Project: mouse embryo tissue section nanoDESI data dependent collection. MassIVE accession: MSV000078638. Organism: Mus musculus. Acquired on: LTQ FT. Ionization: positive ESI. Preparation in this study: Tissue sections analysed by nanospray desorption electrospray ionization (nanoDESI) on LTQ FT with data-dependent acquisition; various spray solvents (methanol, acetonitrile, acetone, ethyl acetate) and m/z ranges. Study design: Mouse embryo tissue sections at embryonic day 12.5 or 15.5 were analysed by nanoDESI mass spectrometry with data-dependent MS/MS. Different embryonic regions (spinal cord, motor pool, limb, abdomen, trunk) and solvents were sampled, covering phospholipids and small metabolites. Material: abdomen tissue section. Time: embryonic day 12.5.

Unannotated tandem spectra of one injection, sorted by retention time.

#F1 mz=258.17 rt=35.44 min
124.955/282
137.056/397
153.088/425
197.079/304
199.110/441
199.933/341
211.065/937
212.232/286
213.101/555
215.179/280
225.207/999
229.076/446
239.031/964
240.095/987

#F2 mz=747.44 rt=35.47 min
386.289/73
463.306/104
605.540/217
606.569/31
623.477/64
687.341/154
688.347/31
703.447/999
704.511/127
714.545/90
715.672/56
728.511/51

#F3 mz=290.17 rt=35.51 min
175.162/78
177.109/169
221.059/384
228.270/129
231.082/98
233.147/999
243.178/173
244.993/233
247.180/92
257.172/218
259.287/95
271.120/413
272.104/379
273.236/196

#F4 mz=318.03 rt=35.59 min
167.093/374
169.949/225
191.031/84
203.142/89
249.032/71
256.255/999
257.154/74
270.985/393
273.045/115
274.221/279
285.276/181
299.153/417
300.256/298
301.303/70

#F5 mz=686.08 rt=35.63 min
301.230/403
413.443/511
431.372/304
441.434/541
537.724/347
625.257/999
627.472/726
628.883/279
639.341/555
652.432/384
654.456/452
655.655/564
667.287/846
668.147/652

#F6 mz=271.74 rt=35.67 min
110.956/225
135.044/618
159.153/121
181.029/99
184.992/118
197.035/86
203.023/665
211.064/122
212.895/156
214.072/177
225.048/999
227.186/198
239.048/215
253.088/429

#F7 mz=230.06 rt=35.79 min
108.050/85
111.043/179
124.929/999
126.014/99
127.012/188
142.996/92
169.936/149
185.081/136
197.161/126
198.131/123
199.075/86
211.142/198
212.209/366
213.109/130

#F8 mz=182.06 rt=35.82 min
122.983/999
123.994/50
134.993/44
136.092/115
137.142/43
138.113/32
139.081/32
149.073/41
163.028/172
164.105/152
165.019/530

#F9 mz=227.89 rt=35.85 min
141.121/289
159.035/140
168.883/175
170.057/78
181.191/53
182.960/999
184.110/112
195.061/109
196.058/45
209.107/59
210.106/45

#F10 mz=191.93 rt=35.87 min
63.011/41
122.848/69
130.091/48
145.044/46
149.051/34
173.042/358
174.027/999
174.954/290

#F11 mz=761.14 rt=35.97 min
478.454/273
479.425/220
496.476/219
504.460/339
619.265/224
699.738/361
700.440/999
701.497/550
715.221/208
717.366/233
727.671/373
728.584/376
729.589/505
742.769/212

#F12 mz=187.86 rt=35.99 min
100.009/89
111.029/474
124.009/436
125.061/161
131.069/187
141.001/119
143.057/187
144.090/105
154.970/619
155.969/160
159.087/99
169.070/346
170.067/213
171.131/999

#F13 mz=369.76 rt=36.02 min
158.027/64
241.281/50
255.278/48
302.181/76
309.317/58
311.259/73
323.164/67
324.351/999
325.349/389
337.312/245
338.220/48
351.126/109
352.043/129
353.039/85

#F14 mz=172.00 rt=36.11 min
84.955/101
102.929/108
108.945/99
110.060/719
111.065/523
112.111/110
125.043/165
127.150/204
137.014/102
139.090/545
143.068/269
153.079/999
153.941/649
155.044/245

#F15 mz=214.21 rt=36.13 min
85.112/59
127.122/87
137.096/66
139.154/102
153.064/489
153.993/95
167.145/86
169.146/332
181.067/999
182.128/106
183.156/161
195.054/503
196.046/211
197.041/86

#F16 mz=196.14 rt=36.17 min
121.094/365
125.151/639
134.068/288
135.052/370
137.086/213
139.026/500
148.978/457
151.093/340
163.162/651
165.152/774
166.993/337
177.047/390
178.054/615
179.146/999

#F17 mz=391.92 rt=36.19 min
148.989/999
150.072/295
167.074/275
261.958/108
279.134/403
280.135/207
305.119/167
306.247/174
333.265/214
345.113/127
359.169/163
373.285/123
374.104/141
375.220/161

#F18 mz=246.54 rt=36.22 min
85.039/257
100.040/140
135.095/365
171.064/149
187.079/341
189.116/137
200.061/187
201.093/493
203.196/202
211.046/165
215.073/710
228.119/801
229.050/999
230.133/230

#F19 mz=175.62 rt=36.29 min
60.081/432
70.022/80
107.997/44
112.144/82
116.121/516
117.133/52
128.966/108
130.053/397
131.021/284
133.006/48
147.044/303
157.161/880
158.049/999
159.112/168

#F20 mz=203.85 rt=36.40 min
85.092/40
112.052/113
129.140/999
130.152/81
135.008/171
145.102/31
156.962/191
158.020/54
159.027/226
159.961/32
171.045/45
175.051/277
185.086/75
186.151/59

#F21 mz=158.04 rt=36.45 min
84.078/52
89.112/999
90.945/94
111.002/60
124.928/288
139.037/112
141.085/118

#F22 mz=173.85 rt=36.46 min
82.967/113
84.877/200
105.077/132
113.112/334
129.033/240
130.999/712
141.125/152
143.051/237
144.070/115
145.043/139
147.133/449
155.037/734
156.190/999
157.111/228

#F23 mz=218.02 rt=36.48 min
80.906/443
90.873/243
146.033/184
150.089/207
157.047/373
159.077/583
171.055/489
173.115/916
175.120/208
189.197/340
191.053/202
199.060/474
200.206/999
201.074/611

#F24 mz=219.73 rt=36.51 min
82.976/154
140.965/150
145.058/326
147.036/112
151.083/167
159.105/260
173.057/999
175.131/167
188.160/164
190.987/269
192.029/122
200.969/674
202.057/331
203.125/333

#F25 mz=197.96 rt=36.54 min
82.884/168
123.106/214
125.042/284
131.099/145
137.141/145
139.030/223
151.096/137
153.064/261
154.110/208
165.041/833
166.106/144
179.065/999
180.062/461
181.070/184

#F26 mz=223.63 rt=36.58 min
127.061/83
137.078/59
155.122/525
162.068/84
163.072/242
165.073/182
177.108/632
179.131/795
180.069/70
191.180/999
192.039/78
205.116/131
206.064/373
207.110/103

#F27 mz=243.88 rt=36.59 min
107.008/179
128.110/251
145.068/654
155.121/248
174.997/999
176.137/262
184.990/240
196.998/384
198.250/171
199.008/596
211.053/604
212.208/199
225.117/775
226.134/701

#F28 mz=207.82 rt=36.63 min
80.935/139
91.024/109
131.091/101
138.987/100
147.067/584
147.950/392
148.971/207
150.114/180
162.992/999
175.031/475
176.065/139
189.116/400
190.030/374
191.122/155

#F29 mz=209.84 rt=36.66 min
80.934/103
110.920/137
123.074/115
145.940/383
149.112/283
151.091/179
163.072/306
163.981/146
165.032/198
166.001/136
177.129/834
181.136/125
191.101/999
192.120/521

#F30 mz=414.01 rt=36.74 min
170.997/82
189.066/116
301.117/999
302.167/167

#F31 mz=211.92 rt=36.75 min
81.020/108
114.095/198
122.895/440
124.975/447
151.037/217
164.874/658
166.034/107
167.008/999
168.012/126
179.093/620
183.110/158
193.065/796
194.097/512
195.146/158

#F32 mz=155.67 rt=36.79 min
94.966/129
108.988/67
109.997/999
111.089/57
112.110/82
123.075/336
127.058/70
137.031/488
138.020/341
139.073/46

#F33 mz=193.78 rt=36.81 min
90.990/78
104.906/101
125.030/112
133.086/195
135.055/973
148.086/116
148.991/287
150.000/76
151.045/100
161.066/213
166.023/76
175.068/999
176.045/405
177.048/110

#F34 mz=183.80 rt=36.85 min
86.063/260
124.945/999
142.082/33
150.998/55
165.052/162
166.088/116

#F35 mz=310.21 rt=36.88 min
111.080/230
164.980/413
221.184/665
223.078/254
249.220/204
251.104/617
263.114/229
264.055/274
265.079/539
266.065/216
277.170/999
278.198/306
291.211/924
292.186/510

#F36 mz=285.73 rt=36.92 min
165.090/153
195.111/108
197.070/110
199.034/285
217.034/534
225.116/190
226.876/237
228.010/108
239.092/520
240.140/321
241.005/652
253.131/213
267.081/585
268.305/999

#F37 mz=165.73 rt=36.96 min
74.026/46
75.066/135
120.032/999
120.986/109
121.915/36
123.111/37
146.964/213
147.997/168
149.076/138

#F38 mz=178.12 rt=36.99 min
63.038/179
94.986/70
105.026/198
118.010/88
121.102/173
131.130/122
133.035/380
135.074/187
137.054/74
146.984/110
148.999/999
150.115/130
159.131/319
161.119/591

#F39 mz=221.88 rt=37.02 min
90.921/192
127.164/180
155.103/999
162.961/544
165.063/241
175.082/291
177.033/500
178.044/363
179.087/805
189.143/226
193.068/147
203.104/300
204.019/269
205.142/389

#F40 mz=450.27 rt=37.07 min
199.186/182
215.147/148
307.298/266
337.233/999
338.319/185
381.051/324
389.131/289
390.065/164
391.232/373
403.030/249
405.360/165
417.319/458
431.156/413
432.226/303

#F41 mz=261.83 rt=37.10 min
135.077/288
150.018/271
189.089/142
193.039/147
201.180/811
203.027/770
204.178/320
215.118/199
218.171/270
228.979/347
233.024/215
243.122/999
244.142/580
245.094/164

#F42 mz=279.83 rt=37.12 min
104.142/158
149.010/232
163.062/108
166.972/135
179.229/140
191.179/120
204.972/999
219.166/165
221.100/854
232.990/417
235.022/295
247.111/152
261.135/515
265.105/121

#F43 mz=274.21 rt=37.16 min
90.876/144
159.069/165
201.106/105
204.977/148
214.163/246
215.161/166
227.021/303
229.112/141
230.052/109
231.063/135
241.170/332
255.263/330
256.308/999
257.275/170

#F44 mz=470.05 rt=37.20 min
313.387/129
329.303/999
330.348/139
346.158/119
401.085/241
401.953/195
411.394/126
423.079/321
424.193/167
425.193/105
437.332/195
438.466/167
451.119/207
452.180/180

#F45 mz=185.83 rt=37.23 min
81.090/43
93.108/50
108.981/45
111.119/115
124.977/229
125.980/181
126.952/45
139.042/68
141.058/131
143.080/44
153.009/985
157.071/332
167.037/963
167.976/999

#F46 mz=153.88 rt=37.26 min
69.005/118
93.077/71
95.021/55
108.978/51
122.081/86
125.120/43
135.067/443
136.096/999

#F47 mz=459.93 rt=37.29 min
235.150/696
347.035/999
368.971/176
371.342/181
391.078/189
399.301/191
400.439/160
401.385/269
413.059/419
415.164/165
416.291/148
427.327/368
441.106/559
442.157/264

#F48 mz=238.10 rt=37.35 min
123.028/136
133.036/198
153.076/154
169.961/999
177.071/467
179.072/274
192.033/225
193.079/273
195.081/316
205.125/165
207.093/307
219.106/256
220.082/282
221.147/394

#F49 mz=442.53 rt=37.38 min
170.998/102
315.251/893
316.216/171
375.158/133
395.172/73
396.023/135
397.122/185
399.212/999
400.261/216
409.146/93
410.463/85
413.264/163
414.298/96
424.873/259

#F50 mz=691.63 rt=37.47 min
437.262/102
545.573/100
560.702/106
571.558/224
631.326/999
632.568/232
633.558/192
649.457/234
658.576/162
659.582/333
660.702/127
672.751/142
673.625/291
674.869/140

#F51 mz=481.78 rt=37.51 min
329.397/179
355.158/157
365.410/778
369.131/219
391.062/188
395.234/193
413.015/916
421.352/299
423.363/999
435.148/220
448.742/165
449.422/659
463.391/686
464.359/215

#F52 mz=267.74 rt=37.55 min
163.178/282
179.088/202
181.142/931
182.166/78
193.101/86
195.079/234
200.023/48
207.043/104
209.127/158
223.027/999
224.096/116
235.167/116
249.131/152
250.156/65

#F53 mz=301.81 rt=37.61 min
171.128/121
174.993/190
180.972/114
187.122/297
197.064/131
223.094/125
233.071/189
240.242/165
245.219/506
255.047/999
257.132/310
269.180/177
283.196/567
284.208/435

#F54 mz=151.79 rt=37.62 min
82.977/999
89.034/350
90.932/185
108.045/85
109.021/324
110.080/83
111.137/250
119.109/87
120.955/72
123.022/480
123.995/128
133.106/978
134.087/370
137.176/122

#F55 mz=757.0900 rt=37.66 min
551.592/60
572.594/60
573.578/233
574.545/52
695.742/45
696.668/337
697.489/999
698.450/206

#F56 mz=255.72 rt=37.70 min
110.894/191
124.892/457
138.942/216
165.026/176
183.114/577
186.977/999
188.072/181
195.108/303
209.109/315
211.116/331
213.170/283
223.164/558
237.104/531
238.158/300

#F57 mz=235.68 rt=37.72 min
105.038/71
159.103/143
163.082/999
167.037/111
175.159/192
177.105/145
179.152/78
188.976/173
191.127/100
193.089/62
203.049/414
204.232/70
217.051/350
218.123/81

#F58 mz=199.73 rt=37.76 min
111.144/153
112.953/73
130.952/180
139.003/95
141.070/127
153.025/282
154.028/83
155.012/242
156.120/89
163.073/67
167.133/999
168.193/141
181.023/543
182.091/227

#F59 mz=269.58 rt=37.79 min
165.054/144
181.110/410
182.991/354
193.184/159
197.097/173
201.105/616
209.178/738
211.135/195
223.018/379
225.043/999
233.119/307
237.119/999
251.147/615
252.184/146

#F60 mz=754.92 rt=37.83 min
549.566/45
570.943/35
571.558/279
572.487/91
694.603/118
695.447/999
696.424/260

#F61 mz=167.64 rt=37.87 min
68.965/344
106.995/220
109.085/292
121.125/849
123.116/202
125.100/210
134.977/493
136.031/344
137.121/193
139.011/233
140.154/111
149.020/999
150.126/581
151.170/129

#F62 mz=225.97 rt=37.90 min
91.033/48
140.987/278
158.921/646
165.171/242
167.170/81
179.204/85
180.149/41
181.059/121
182.989/999
193.058/254
195.139/91
207.049/285
207.948/97
209.088/93

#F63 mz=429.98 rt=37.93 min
301.164/385
311.222/999
317.152/355
361.071/821
362.160/366
371.138/444
383.094/892
384.026/388
385.227/378
387.270/432
393.280/310
397.241/476
411.085/527
412.046/711

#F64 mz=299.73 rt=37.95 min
104.084/94
181.056/145
211.129/733
212.978/103
225.111/278
230.920/173
239.197/72
253.086/168
255.124/210
267.168/181
271.141/999
272.196/78
281.124/205
282.198/142

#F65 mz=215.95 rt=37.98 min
84.063/734
127.161/757
129.056/329
136.108/599
141.139/827
154.976/127
157.083/270
169.104/248
170.035/111
170.994/203
183.081/590
197.038/931
198.122/999
199.093/139

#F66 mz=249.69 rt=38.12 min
161.098/88
174.960/102
181.026/193
189.097/147
191.018/752
202.994/999
204.052/76
205.091/257
217.081/211
218.077/68
219.127/98
221.082/176
230.976/545
232.070/237

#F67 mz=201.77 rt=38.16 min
62.889/192
108.002/286
109.129/105
134.102/150
141.101/433
154.940/125
156.997/147
159.069/130
164.903/213
167.101/129
169.020/402
183.069/999
184.117/378
185.159/187

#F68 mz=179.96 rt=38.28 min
101.011/256
120.015/320
123.075/736
133.135/432
135.079/304
136.034/344
137.132/511
138.163/217
147.123/241
147.985/180
150.946/244
161.050/999
162.072/607
163.093/783

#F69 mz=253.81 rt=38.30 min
123.023/300
137.056/186
167.115/420
179.173/536
181.107/182
185.034/169
193.153/367
195.146/505
207.043/393
209.081/999
211.142/207
221.139/810
235.002/815
236.213/349

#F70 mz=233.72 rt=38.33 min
96.964/492
155.108/128
164.958/842
171.024/251
173.170/221
175.111/464
187.144/378
189.102/372
191.104/126
201.127/377
203.147/179
215.011/999
216.089/494
217.119/246

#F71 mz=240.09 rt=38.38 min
135.022/162
151.162/67
153.043/496
154.044/51
163.122/66
167.126/249
194.081/51
195.011/999
196.072/133
207.096/308
208.182/59
221.143/255
222.089/77
223.203/63

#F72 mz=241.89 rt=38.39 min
151.033/120
153.152/246
155.080/238
173.072/155
180.925/469
195.162/253
196.233/160
197.018/780
199.139/153
209.178/999
210.141/508
223.063/837
224.053/459
225.061/269

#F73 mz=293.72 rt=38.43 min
163.109/100
180.947/129
193.170/94
195.152/95
205.074/134
221.260/137
225.097/139
233.230/207
235.130/565
247.084/346
249.193/256
261.208/367
275.149/999
276.091/209

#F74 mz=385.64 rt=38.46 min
203.097/191
273.040/145
287.160/414
288.221/91
317.219/182
324.398/999
327.138/138
339.083/322
340.188/169
341.172/172
353.375/169
356.951/117
367.313/218
368.315/237

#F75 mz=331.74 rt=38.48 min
191.132/212
203.072/288
206.183/314
219.031/253
241.200/283
263.008/556
271.213/234
273.136/541
274.088/273
285.118/430
287.130/428
299.195/326
313.063/999
314.143/256

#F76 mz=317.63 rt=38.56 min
166.990/999
170.103/145
203.064/122
249.182/122
254.822/146
256.258/657
257.122/100
259.144/126
270.999/653
273.014/205
274.129/283
285.163/185
298.993/426
300.130/155

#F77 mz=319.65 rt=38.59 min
191.096/41
207.231/79
250.911/68
256.293/999
261.117/153
262.083/40
273.141/94
275.092/135
283.041/45
287.356/863
288.282/48
300.320/101
301.171/332
302.085/79

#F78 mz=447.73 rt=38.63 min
305.248/710
337.396/555
347.268/246
379.040/732
387.207/511
389.282/999
390.267/331
400.953/875
402.220/422
403.169/297
415.460/458
428.462/413
429.299/931
430.169/546

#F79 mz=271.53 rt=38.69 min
110.896/188
135.063/999
159.123/167
172.102/124
185.068/142
197.093/108
203.084/775
213.093/101
214.075/198
225.105/788
227.092/188
239.151/275
252.255/120
253.111/364

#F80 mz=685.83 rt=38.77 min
430.948/300
541.663/367
555.433/563
571.529/410
624.801/396
625.499/650
626.760/356
627.709/438
640.141/771
652.592/454
653.566/999
656.925/303
666.468/423
667.585/676

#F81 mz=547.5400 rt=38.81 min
330.288/104
351.301/86
414.424/106
485.229/188
487.229/999
488.279/222
489.286/190
503.411/134
504.351/104
505.424/103
514.353/161
515.323/124
528.521/278
529.311/363

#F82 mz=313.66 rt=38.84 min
181.075/140
183.196/155
227.040/710
241.040/162
244.986/317
253.024/294
255.155/233
267.001/557
269.156/999
271.136/719
277.156/189
281.136/391
295.118/643
296.146/256

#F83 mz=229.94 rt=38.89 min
83.032/43
111.009/176
124.940/999
127.009/129
139.035/67
142.991/64
169.108/81
170.069/60
171.212/53
184.110/63
185.146/136
197.226/163
198.177/59
211.182/137

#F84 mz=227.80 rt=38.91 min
141.050/279
158.963/266
168.876/55
180.993/40
182.936/999
184.015/42
195.045/105
209.087/35

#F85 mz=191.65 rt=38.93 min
63.004/65
119.067/41
130.138/71
133.071/46
135.131/54
145.000/80
149.144/40
159.099/89
163.140/63
172.959/422
173.981/999
174.932/278

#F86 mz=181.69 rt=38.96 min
121.054/34
122.948/999
124.071/59
124.967/33
135.025/48
136.173/45
137.084/47
138.073/36
139.092/32
149.055/53
163.012/241
164.075/98
165.080/190

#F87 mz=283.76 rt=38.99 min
141.015/231
149.013/225
165.004/492
169.990/154
197.125/508
223.126/331
225.161/240
236.986/524
238.048/205
239.120/999
247.148/231
251.130/668
265.105/996
266.145/320

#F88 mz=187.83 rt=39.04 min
68.984/177
83.016/160
110.947/779
124.027/287
125.041/394
127.026/121
131.038/172
141.124/218
142.946/359
155.068/999
159.036/124
169.092/371
170.039/346
171.119/840

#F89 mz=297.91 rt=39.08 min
181.215/122
209.154/93
211.115/999
225.179/316
239.148/116
251.107/180
253.011/605
255.166/124
265.202/491
267.274/96
270.997/989
279.183/467
280.231/137
281.227/92

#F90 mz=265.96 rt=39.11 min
135.067/334
137.116/188
150.098/154
167.079/999
196.914/175
205.114/367
206.055/148
207.135/671
219.062/784
220.061/154
221.048/549
233.110/660
247.126/956
248.101/360

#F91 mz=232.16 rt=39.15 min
85.074/297
143.050/483
163.046/999
165.078/479
173.100/334
175.170/274
185.117/409
187.117/559
189.060/337
199.084/492
201.067/245
213.117/568
214.073/592
215.115/598
